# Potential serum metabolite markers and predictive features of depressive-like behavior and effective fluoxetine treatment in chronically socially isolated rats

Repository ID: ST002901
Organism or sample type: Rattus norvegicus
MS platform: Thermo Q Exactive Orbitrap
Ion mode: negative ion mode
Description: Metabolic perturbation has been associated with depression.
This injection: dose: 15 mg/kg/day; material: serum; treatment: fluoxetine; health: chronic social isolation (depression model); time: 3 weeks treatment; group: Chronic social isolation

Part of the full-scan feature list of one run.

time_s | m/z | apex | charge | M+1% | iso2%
794 | 360.9741 | 2.4e4 | - | - | -
794 | 452.9224 | 1.1e4 | - | - | -
794 | 118.0173 | 1.1e4 | - | - | -
794 | 258.1092 | 8.8e3 | - | - | -
794 | 132.0678 | 8.1e3 | - | - | -
794 | 172.9866 | 7.8e3 | - | - | -
794 | 394.8905 | 7.8e3 | - | - | -
794 | 472.9875 | 7.4e3 | - | - | -
797 | 116.9085 | 1.3e5 | - | - | -
797 | 71.0139 | 1.2e5 | - | - | -
797 | 89.0297 | 7.5e4 | - | - | -
797 | 645.8025 | 2.4e4 | 2 | 80 | -
797 | 326.9034 | 1.4e4 | - | - | -
797 | 428.9612 | 1.2e4 | - | - | -
797 | 177.0129 | 1.2e4 | - | - | -
797 | 336.1411 | 1.0e4 | - | - | -
797 | 306.9191 | 1.0e4 | - | - | -
797 | 217.0834 | 9.1e3 | - | - | -
801 | 61.9883 | 4.5e5 | - | - | -
801 | 275.0319 | 1.5e5 | - | - | -
801 | 146.9398 | 1.4e5 | - | - | -
801 | 314.0187 | 5.4e4 | - | - | -
801 | 215.0335 | 4.5e4 | - | - | -
801 | 235.9264 | 4.3e4 | - | - | -
801 | 259.0127 | 2.0e4 | - | - | -
801 | 296.0081 | 1.4e4 | - | - | -
801 | 235.9539 | 1.2e4 | - | - | -
801 | 208.9351 | 1.0e4 | - | - | -
801 | 258.0749 | 8.5e3 | - | - | -
804 | 286.1770 | 3.4e4 | - | - | -
804 | 300.1198 | 2.7e4 | - | - | -
804 | 234.0233 | 1.2e4 | - | - | -
804 | 564.3305 | 1.1e4 | - | - | -
804 | 336.8587 | 1.1e4 | - | - | -
807 | 696.3272 | 1.5e5 | 2 | 62 | -
807 | 666.3214 | 6.2e4 | 2 | 67 | -
807 | 147.0422 | 2.8e4 | - | - | -
807 | 260.0885 | 2.3e4 | - | - | -
807 | 241.1310 | 2.3e4 | - | - | -
807 | 217.0301 | 1.4e4 | - | - | -
